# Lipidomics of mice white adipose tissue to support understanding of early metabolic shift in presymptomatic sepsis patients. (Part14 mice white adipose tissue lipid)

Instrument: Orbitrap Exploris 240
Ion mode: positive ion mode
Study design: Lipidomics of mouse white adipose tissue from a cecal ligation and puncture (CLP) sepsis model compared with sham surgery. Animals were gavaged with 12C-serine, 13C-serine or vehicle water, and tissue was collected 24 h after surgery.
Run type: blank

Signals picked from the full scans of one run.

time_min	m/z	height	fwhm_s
4.76	748.543	6.8e4	31
4.77	741.196	6.9e4	6
4.77	660.997	6.2e4	15
4.77	964.710	5.8e4	69
4.77	632.227	4.9e4	35
4.77	927.189	4.7e4	19
4.78	832.294	1.4e5	5
4.78	818.281	1.3e5	5
4.78	797.161	9.0e4	4
4.78	646.738	5.8e4	33
4.78	743.195	5.2e4	3
4.78	716.520	5.2e4	6
4.78	672.491	4.7e4	127
4.79	836.625	1.1e5	9
4.79	742.197	5.9e4	5
4.79	646.989	5.1e4	37
4.79	520.436	5.1e4	45
4.79	740.555	4.9e4	9
4.81	876.321	6.4e4	25
4.82	875.653	1.1e5	41
4.82	661.248	7.0e4	15
4.84	640.195	1.3e5	4
4.85	880.262	5.0e4	7
4.87	379.014	1.9e5	3
4.87	467.820	7.8e4	3
4.87	469.798	5.9e4	5
4.87	371.227	4.8e4	109
4.88	661.497	7.4e4	12
4.96	875.318	6.9e4	36
4.99	537.313	9.1e4	4
5.03	686.181	5.7e4	5
5.09	676.010	5.1e4	50
5.10	895.000	9.2e4	40
5.14	914.348	1.0e5	39
5.17	818.240	4.8e4	8
5.18	894.666	7.4e4	39
5.20	711.855	4.8e4	21
5.22	926.249	6.9e4	5
5.22	675.759	6.1e4	34
5.27	447.346	6.2e4	119
